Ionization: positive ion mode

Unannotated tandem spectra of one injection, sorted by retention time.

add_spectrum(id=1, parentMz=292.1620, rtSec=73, mz=[85.0428, 91.0590, 94.0668, 103.0585, 105.0740, 119.0898, 120.0851, 130.0717], int=[6, 12, 4, 31, 6, 8, 100, 12])

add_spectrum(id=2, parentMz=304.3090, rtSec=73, mz=[91.0585, 92.0619, 136.0671, 212.2443], int=[100, 6, 15, 11])

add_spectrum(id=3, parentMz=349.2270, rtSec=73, mz=[91.0582, 115.0587, 117.0744, 120.0860, 128.0680, 129.0736, 141.0749, 142.0807, 143.0903, 153.0744, 154.0833, 155.0913, 165.0760, 167.0907, 169.1061, 179.0910, 181.1068, 195.1220], int=[80, 60, 50, 64, 80, 82, 100, 36, 50, 68, 44, 71, 49, 78, 44, 45, 47, 41])

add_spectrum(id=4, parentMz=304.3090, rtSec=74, mz=[91.0584, 92.0618, 136.0669, 212.2438], int=[100, 7, 32, 13])

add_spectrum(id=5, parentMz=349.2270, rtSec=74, mz=[91.0581, 115.0582, 120.0857, 128.0671, 129.0735, 131.0906, 141.0753, 153.0753, 154.0808, 155.0903, 165.0753, 167.0901, 168.0973, 169.1057, 179.0888, 181.1069, 193.1090, 195.1225], int=[64, 35, 86, 79, 77, 36, 84, 51, 33, 69, 40, 100, 33, 35, 37, 62, 31, 31])

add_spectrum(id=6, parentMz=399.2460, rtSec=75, mz=[91.0590, 97.0805, 98.0651, 119.0898, 129.0730, 131.0844, 143.0883, 144.0888, 145.1069, 152.1363, 155.0888, 169.1087, 179.0923, 181.1077, 189.1364, 194.1185, 208.1136, 399.2404], int=[16, 14, 15, 21, 24, 14, 14, 19, 22, 18, 31, 36, 16, 25, 16, 22, 15, 100])

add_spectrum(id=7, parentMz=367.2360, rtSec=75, mz=[91.0589, 105.0740, 115.0600, 117.0748, 128.0663, 129.0751, 130.0800, 131.0912, 141.0753, 142.0823, 143.0903, 145.1067, 153.0755, 155.0904, 165.0755, 167.0916, 168.0965, 181.1080], int=[100, 72, 23, 54, 52, 80, 23, 48, 47, 27, 42, 29, 24, 50, 30, 46, 22, 44])

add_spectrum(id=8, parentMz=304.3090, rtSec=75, mz=[91.0583, 92.0628, 119.0397, 136.0673, 212.2442], int=[100, 7, 5, 48, 11])

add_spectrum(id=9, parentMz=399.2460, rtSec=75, mz=[86.1026, 91.0597, 107.0897, 110.0662, 117.0738, 119.0907, 135.0885, 154.0871, 155.0920, 156.1053, 158.1022, 162.0905, 183.0803, 197.1356, 207.9966, 237.1035, 264.0536, 399.2491], int=[28, 32, 27, 19, 18, 23, 52, 18, 29, 17, 19, 17, 25, 21, 25, 19, 23, 100])

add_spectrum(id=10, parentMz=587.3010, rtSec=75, mz=[203.0594, 213.0924, 217.1265, 243.1058, 259.1008, 313.1870, 363.2007, 389.2182, 407.2294, 408.2322, 409.2424, 410.2507, 421.1573, 421.1959, 425.2408, 475.2386, 569.2824, 587.2953], int=[11, 2, 2, 2, 5, 7, 3, 4, 49, 9, 17, 4, 7, 3, 2, 3, 4, 100])

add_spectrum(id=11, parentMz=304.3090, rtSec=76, mz=[91.0582, 92.0616, 119.0392, 136.0664, 212.2451], int=[100, 4, 8, 23, 14])

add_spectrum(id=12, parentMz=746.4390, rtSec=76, mz=[70.0691, 84.0482, 86.1003, 91.0578, 102.0583, 115.0912, 136.0813, 182.1239, 198.1310, 211.1407, 226.1253, 231.1064, 247.1195, 249.1666, 254.2559, 389.1951, 523.2781, 620.3154], int=[47, 29, 28, 14, 40, 100, 68, 26, 21, 40, 67, 17, 20, 29, 27, 12, 13, 20])

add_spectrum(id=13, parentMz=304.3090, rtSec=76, mz=[91.0585, 92.0607, 120.0830, 129.0718, 136.0665, 212.2440], int=[100, 12, 8, 7, 18, 12])

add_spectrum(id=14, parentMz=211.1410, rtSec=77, mz=[69.0019, 70.0700, 77.0424, 79.0583, 86.1011, 87.0115, 91.0583, 95.0527, 98.0402, 98.0639, 107.0753, 113.0284, 126.0369, 128.0628, 138.1350, 153.0738, 154.0816, 211.1421], int=[29, 79, 21, 24, 24, 54, 32, 20, 26, 66, 20, 22, 100, 26, 25, 30, 24, 48])

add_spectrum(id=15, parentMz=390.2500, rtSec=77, mz=[91.0592, 103.0585, 105.0743, 115.0581, 117.0642, 120.0853, 121.0904, 130.0705, 131.0764, 132.0855, 133.0880, 143.0901, 144.0865, 159.1090, 188.1495, 189.1534, 231.1573, 277.1620], int=[9, 10, 22, 8, 10, 48, 4, 16, 6, 100, 10, 6, 6, 4, 66, 7, 13, 7])

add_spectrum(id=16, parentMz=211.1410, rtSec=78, mz=[70.0687, 77.0425, 81.0382, 81.0738, 86.1017, 87.0143, 91.0579, 98.0642, 110.0674, 118.0666, 126.0364, 128.0693, 138.1315, 142.0776, 153.0764, 154.0761, 169.0571, 211.1422], int=[98, 42, 32, 27, 35, 37, 44, 100, 18, 20, 88, 27, 71, 17, 31, 37, 19, 29])

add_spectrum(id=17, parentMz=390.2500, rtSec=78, mz=[91.0591, 103.0583, 105.0742, 115.0615, 117.0625, 117.0772, 118.0696, 120.0854, 129.0748, 130.0710, 131.0768, 132.0855, 133.0906, 143.0906, 159.1096, 188.1494, 231.1577, 277.1628], int=[10, 6, 28, 6, 10, 6, 10, 60, 7, 24, 10, 100, 11, 9, 6, 75, 13, 8])

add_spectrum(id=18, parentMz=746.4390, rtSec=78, mz=[70.0693, 84.0489, 102.0598, 115.0901, 136.0808, 136.1193, 182.1231, 183.1232, 184.1354, 197.1386, 198.1244, 225.1720, 226.1265, 231.1019, 247.1158, 249.1708, 253.1649, 451.3073], int=[44, 19, 34, 100, 67, 19, 68, 23, 18, 16, 25, 15, 76, 31, 16, 22, 35, 25])

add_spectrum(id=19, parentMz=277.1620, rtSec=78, mz=[91.0586, 103.0591, 105.0721, 117.0658, 118.0676, 120.0887, 128.0673, 131.0714, 132.0837, 132.9094, 133.9190, 143.0710, 149.9108, 150.9210, 151.9277, 156.1411, 167.9272, 201.0546], int=[53, 19, 38, 21, 20, 31, 20, 24, 27, 100, 57, 16, 92, 43, 44, 26, 24, 16])

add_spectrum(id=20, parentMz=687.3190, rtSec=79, mz=[141.0196, 185.0490, 301.0626, 303.0775, 304.0817, 391.2339, 407.2306, 408.2322, 409.2419, 669.3092, 670.3074, 687.3162], int=[10, 9, 6, 100, 9, 4, 67, 13, 11, 20, 5, 26])

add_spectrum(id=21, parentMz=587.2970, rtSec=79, mz=[121.0314, 185.0424, 203.0567, 243.1060, 291.0014, 313.1864, 388.1100, 389.1030, 390.1079, 391.2427, 407.2312, 408.2342, 409.2451, 410.2517, 411.2625, 421.1586, 569.2918, 587.2986], int=[4, 6, 23, 4, 7, 9, 33, 9, 9, 4, 52, 9, 44, 8, 8, 10, 4, 100])

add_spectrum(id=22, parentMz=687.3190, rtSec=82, mz=[141.0207, 185.0480, 303.0769, 363.2025, 407.2300, 408.2332], int=[31, 21, 32, 6, 100, 24])

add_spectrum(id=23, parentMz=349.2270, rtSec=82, mz=[91.0585, 115.0582, 117.0746, 128.0664, 129.0746, 131.0900, 141.0748, 143.0907, 153.0753, 154.0808, 155.0906, 165.0769, 166.0814, 167.0915, 169.1057, 179.0896, 181.1077, 193.1074], int=[52, 36, 34, 62, 72, 31, 74, 38, 62, 30, 65, 55, 42, 100, 42, 48, 49, 36])

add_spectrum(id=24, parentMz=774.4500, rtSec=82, mz=[70.0681, 84.0478, 86.1001, 91.0588, 102.0602, 115.0899, 136.0804, 140.1120, 167.1232, 185.1347, 186.1369, 198.1299, 226.1248, 249.1686, 268.2657, 296.1671, 564.4175, 745.4916], int=[16, 8, 12, 6, 5, 20, 41, 41, 5, 100, 8, 6, 19, 8, 5, 13, 7, 5])

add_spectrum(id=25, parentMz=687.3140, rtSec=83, mz=[141.0206, 185.0484, 303.0785, 363.2025, 407.2300, 408.2343, 569.2892], int=[26, 19, 31, 4, 100, 22, 6])

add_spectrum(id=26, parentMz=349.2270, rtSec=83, mz=[91.0569, 105.0742, 115.0578, 117.0752, 128.0661, 129.0749, 141.0764, 143.0879, 153.0755, 155.0893, 165.0746, 166.0837, 167.0907, 168.0954, 169.1083, 179.0931, 181.1075, 195.1215], int=[58, 49, 59, 61, 82, 90, 72, 44, 58, 96, 53, 45, 100, 46, 47, 53, 58, 47])

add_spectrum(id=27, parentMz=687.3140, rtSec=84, mz=[141.0207, 185.0485, 303.0770, 363.2033, 407.2297, 408.2325, 569.2867, 570.2910], int=[26, 20, 32, 5, 100, 21, 19, 5])

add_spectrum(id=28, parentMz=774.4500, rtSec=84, mz=[70.0667, 84.0505, 86.0999, 115.0901, 136.0808, 137.0829, 140.1114, 169.1034, 185.1347, 186.1354, 202.0943, 226.1269, 247.1124, 268.2712, 296.1644, 338.1823, 564.4083, 745.4839], int=[14, 12, 11, 31, 46, 6, 54, 5, 100, 11, 6, 27, 7, 5, 9, 6, 7, 4])

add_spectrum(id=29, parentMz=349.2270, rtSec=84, mz=[91.0584, 115.0604, 117.0759, 128.0669, 129.0743, 131.0909, 141.0759, 143.0918, 153.0757, 154.0852, 155.0916, 165.0753, 166.0818, 167.0908, 169.1066, 178.0830, 181.1074, 219.1191], int=[51, 30, 34, 70, 100, 35, 48, 29, 50, 30, 79, 48, 46, 74, 36, 26, 61, 26])

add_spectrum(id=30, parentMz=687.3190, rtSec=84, mz=[141.0215, 185.0488, 203.0608, 241.0938, 303.0800, 363.2045, 389.2187, 390.2150, 391.2290, 407.2307, 408.2334, 569.2882, 570.2941, 669.3018, 687.3179], int=[27, 16, 6, 5, 33, 5, 16, 4, 5, 100, 22, 89, 22, 5, 6])

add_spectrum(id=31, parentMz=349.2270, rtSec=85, mz=[91.0573, 105.0728, 115.0583, 128.0660, 129.0753, 131.0879, 141.0743, 143.0894, 153.0752, 154.0839, 155.0900, 165.0750, 166.0847, 167.0923, 169.1043, 179.0894, 181.1075, 209.1385], int=[61, 58, 54, 89, 100, 33, 62, 33, 42, 31, 74, 55, 34, 79, 33, 37, 63, 34])

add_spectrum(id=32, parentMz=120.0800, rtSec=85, mz=[65.0403, 77.0298, 77.0427, 78.0393, 78.0462, 91.0584, 92.0694, 93.0582, 103.0579, 104.0609, 106.0705, 118.0672], int=[5, 19, 100, 4, 8, 40, 7, 5, 47, 8, 6, 5])

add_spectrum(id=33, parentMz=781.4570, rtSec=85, mz=[70.0689, 84.0465, 102.0587, 115.0894, 136.0811, 140.1120, 141.1161, 185.1344, 186.1384, 198.1291, 226.1255, 247.1111, 254.2537, 296.1655, 523.2705, 550.3856, 620.3329, 731.4792], int=[17, 15, 11, 40, 30, 60, 8, 100, 8, 15, 36, 10, 6, 8, 7, 6, 6, 7])

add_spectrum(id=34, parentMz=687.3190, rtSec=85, mz=[141.0230, 185.0465, 203.0596, 303.0780, 363.2027, 389.2202, 390.2230, 391.2384, 407.2299, 408.2343, 491.2451, 551.2761, 569.2869, 570.2899, 687.3108], int=[12, 10, 9, 30, 6, 14, 6, 9, 51, 13, 5, 5, 100, 40, 7])

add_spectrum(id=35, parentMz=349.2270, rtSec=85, mz=[91.0581, 105.0747, 115.0586, 117.0739, 128.0679, 129.0740, 131.0882, 141.0740, 143.0901, 153.0743, 154.0820, 155.0867, 165.0748, 166.0813, 167.0892, 169.1057, 178.0824, 181.1056], int=[57, 36, 54, 33, 53, 100, 42, 74, 44, 55, 42, 46, 54, 67, 97, 38, 33, 60])

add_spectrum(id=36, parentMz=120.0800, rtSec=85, mz=[74.0201, 77.0422, 78.0459, 79.0602, 89.0403, 91.0586, 92.0568, 93.0729, 103.0600, 106.0713, 118.0696], int=[5, 100, 6, 10, 8, 36, 8, 7, 40, 5, 17])

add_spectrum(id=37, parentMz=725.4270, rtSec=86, mz=[70.0689, 115.0903, 136.0814, 143.0919, 157.1061, 174.0958, 182.1206, 183.1550, 184.1396, 209.1423, 212.1169, 223.1544, 226.1296, 233.1407, 234.1197, 249.1680, 251.1493, 260.1380], int=[58, 32, 100, 39, 30, 32, 95, 56, 32, 33, 31, 36, 42, 36, 63, 46, 53, 48])

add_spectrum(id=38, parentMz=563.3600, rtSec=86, mz=[70.0680, 91.0580, 105.0766, 119.0912, 120.0710, 129.0687, 143.0905, 157.1062, 182.1223, 199.0500, 200.1104, 223.1557, 224.1500, 228.1507, 234.1124, 266.1546, 270.1555, 386.2346], int=[35, 33, 33, 34, 69, 37, 33, 38, 56, 38, 32, 55, 49, 33, 40, 49, 100, 32])

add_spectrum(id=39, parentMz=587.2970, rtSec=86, mz=[147.0450, 152.0659, 203.0591, 217.1269, 241.0884, 243.1072, 259.1021, 310.1046, 313.1878, 314.1773, 407.2313, 408.2334, 409.2408, 410.2513, 421.1569, 422.1648, 425.2390, 587.2975], int=[5, 2, 7, 2, 4, 12, 4, 2, 18, 4, 25, 9, 14, 4, 25, 5, 3, 100])

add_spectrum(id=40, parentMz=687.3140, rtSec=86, mz=[116.0761, 141.0232, 185.0487, 185.1365, 286.1193, 303.0778, 311.1396, 363.2070, 389.2165, 391.2330, 407.2250, 408.2268, 569.2890, 570.2982, 571.2940, 571.3339, 657.3032, 669.2939], int=[6, 16, 13, 14, 8, 36, 6, 5, 18, 8, 41, 13, 100, 26, 5, 6, 6, 17])

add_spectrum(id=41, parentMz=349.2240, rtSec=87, mz=[91.0570, 105.0740, 115.0605, 117.0724, 128.0669, 129.0756, 141.0747, 143.0908, 153.0760, 154.0838, 155.0895, 165.0742, 166.0811, 167.0901, 168.0972, 169.1081, 179.0917, 181.1070], int=[72, 47, 41, 37, 71, 95, 100, 46, 58, 51, 80, 72, 59, 97, 45, 39, 65, 59])

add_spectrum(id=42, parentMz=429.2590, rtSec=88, mz=[91.0562, 105.0767, 117.0732, 118.0690, 129.0648, 130.0701, 143.0901, 146.0639, 157.0873, 170.0638, 171.1175, 172.1148, 181.0925, 245.1364, 296.1702, 315.1880, 326.0572, 410.7213], int=[26, 16, 13, 29, 20, 21, 31, 51, 14, 28, 14, 14, 15, 100, 25, 15, 21, 16])

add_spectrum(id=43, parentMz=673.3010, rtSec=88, mz=[107.0918, 203.0557, 389.2188, 390.2252, 391.2433, 407.2270, 491.2455, 569.2864, 570.2953, 571.3026, 572.3146], int=[4, 20, 9, 5, 7, 5, 6, 100, 31, 8, 6])

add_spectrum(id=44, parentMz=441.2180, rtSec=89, mz=[105.0752, 130.0695, 133.0724, 136.0894, 146.1062, 165.0570, 207.1071, 250.0674, 261.1230, 275.0953, 275.1335, 277.1104, 292.0804, 311.2104, 330.1801, 350.2690, 423.2219, 424.2185], int=[28, 43, 49, 24, 24, 31, 25, 19, 19, 59, 31, 23, 19, 19, 38, 24, 100, 42])

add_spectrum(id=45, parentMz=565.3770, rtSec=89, mz=[70.0697, 109.0945, 136.1186, 144.0947, 146.1022, 155.0881, 157.1086, 169.1060, 174.0914, 182.1176, 183.1282, 186.0929, 197.1061, 209.1392, 212.1171, 225.1671, 253.1685, 363.2457], int=[100, 83, 56, 45, 50, 42, 79, 99, 52, 50, 86, 48, 40, 47, 65, 72, 46, 54])

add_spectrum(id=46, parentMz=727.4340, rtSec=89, mz=[70.0685, 136.1182, 145.1041, 155.0911, 157.1063, 164.1129, 169.1039, 174.0996, 182.1227, 183.1232, 184.1370, 211.1539, 225.1708, 234.1181, 235.1518, 253.1667, 270.1935, 451.3044], int=[43, 21, 21, 22, 22, 17, 23, 17, 100, 25, 60, 16, 27, 16, 18, 57, 18, 32])

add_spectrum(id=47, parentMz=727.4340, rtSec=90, mz=[70.0693, 105.0741, 131.0888, 133.1099, 136.1174, 145.1067, 147.1215, 157.1059, 169.1067, 171.1199, 182.1234, 183.1253, 184.1381, 211.1529, 225.1708, 234.1206, 253.1672, 451.3080], int=[38, 17, 18, 17, 23, 22, 17, 24, 22, 21, 100, 38, 34, 26, 25, 31, 78, 25])

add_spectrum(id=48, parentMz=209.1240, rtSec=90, mz=[77.0427, 79.0590, 91.0605, 95.0529, 98.0635, 107.0534, 108.0576, 115.0593, 135.0863], int=[17, 6, 5, 12, 5, 100, 7, 6, 21])

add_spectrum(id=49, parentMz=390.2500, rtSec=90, mz=[91.0584, 103.0586, 105.0742, 115.0592, 117.0610, 117.0730, 118.0680, 120.0853, 129.0733, 130.0708, 131.0776, 132.0854, 133.0892, 143.0905, 188.1494, 189.1525, 231.1575, 277.1631], int=[11, 6, 24, 7, 9, 7, 5, 56, 6, 24, 7, 100, 7, 7, 71, 6, 10, 8])

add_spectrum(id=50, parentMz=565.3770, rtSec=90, mz=[91.0576, 119.0880, 136.1160, 144.0866, 145.1085, 148.0661, 159.1199, 162.0949, 182.1245, 186.0962, 211.1227, 225.1226, 225.1714, 234.1213, 272.1219, 286.1534, 339.0705, 383.0646], int=[62, 54, 32, 32, 33, 40, 37, 79, 39, 47, 36, 30, 43, 34, 32, 34, 36, 100])

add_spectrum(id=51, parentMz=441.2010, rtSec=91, mz=[79.0576, 91.0600, 105.0740, 107.0528, 120.0871, 120.9963, 133.0696, 136.0798, 145.0750, 185.0801, 193.0375, 211.0487, 229.0910, 233.0900, 277.1066, 298.1902, 305.0859, 441.2009], int=[10, 10, 100, 15, 12, 10, 33, 10, 9, 17, 28, 13, 10, 11, 8, 13, 10, 53])

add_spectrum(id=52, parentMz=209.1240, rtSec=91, mz=[77.0421, 79.0585, 91.0572, 95.0547, 107.0533, 108.0623, 115.0584, 135.0849], int=[15, 6, 5, 9, 100, 7, 4, 14])

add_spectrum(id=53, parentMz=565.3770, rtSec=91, mz=[70.0678, 91.0564, 119.0890, 136.1162, 143.0957, 146.1158, 149.0699, 158.1258, 181.1002, 183.1219, 188.1086, 212.1546, 253.1672, 266.1559, 337.0715, 383.0687, 523.2059, 565.3790], int=[23, 22, 20, 20, 32, 19, 24, 20, 19, 19, 24, 19, 19, 19, 30, 100, 34, 24])

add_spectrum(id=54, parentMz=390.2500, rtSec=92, mz=[91.0587, 103.0577, 105.0739, 115.0580, 117.0631, 118.0697, 120.0853, 130.0696, 131.0787, 132.0859, 133.0893, 143.0899, 144.0877, 159.1088, 188.1492, 189.1525, 231.1567, 277.1632], int=[10, 8, 22, 6, 11, 5, 54, 19, 5, 100, 8, 5, 4, 5, 67, 7, 13, 7])

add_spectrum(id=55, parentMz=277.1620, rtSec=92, mz=[91.0579, 105.0724, 115.0584, 117.0644, 129.0687, 130.0698, 132.0855, 132.9073, 133.9170, 133.9488, 149.9136, 150.9186, 167.9227, 169.9192, 183.9603, 195.9208, 198.9363, 218.9211], int=[25, 28, 16, 23, 12, 29, 27, 69, 100, 13, 35, 38, 22, 16, 13, 13, 13, 13])

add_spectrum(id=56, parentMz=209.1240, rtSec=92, mz=[77.0422, 91.0591, 95.0541, 107.0533, 108.0577, 135.0863], int=[12, 5, 5, 100, 6, 13])

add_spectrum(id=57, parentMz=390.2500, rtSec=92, mz=[91.0588, 103.0583, 105.0747, 115.0577, 117.0603, 117.0750, 119.0793, 120.0852, 130.0705, 131.0768, 132.0855, 133.0883, 144.0859, 159.1108, 188.1491, 189.1533, 231.1551, 277.1623], int=[9, 9, 25, 8, 8, 7, 6, 61, 20, 7, 100, 7, 6, 6, 61, 7, 12, 10])

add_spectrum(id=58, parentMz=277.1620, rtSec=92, mz=[103.0622, 105.0734, 120.0843, 130.0696, 132.0852, 132.9091, 133.9170, 134.0631, 139.0250, 147.0837, 149.9114, 150.9201, 151.9073, 151.9283, 155.0750, 167.9237, 193.1111, 201.0491], int=[30, 61, 56, 40, 18, 100, 96, 18, 20, 16, 98, 97, 22, 25, 35, 82, 18, 25])

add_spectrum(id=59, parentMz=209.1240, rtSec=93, mz=[77.0416, 91.0578, 95.0535, 107.0531, 108.0565, 115.0576, 135.0869, 140.0542], int=[13, 7, 17, 100, 9, 5, 12, 4])

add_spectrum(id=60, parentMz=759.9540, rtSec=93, mz=[70.0684, 86.1000, 102.0575, 136.0806, 140.1116, 141.1107, 183.1557, 185.1346, 186.1375, 204.1440, 211.1505, 233.1338, 249.1707, 254.2577, 296.1676, 317.2341, 550.4012, 731.4792], int=[15, 8, 8, 40, 44, 7, 33, 100, 10, 8, 11, 5, 5, 4, 9, 4, 6, 6])
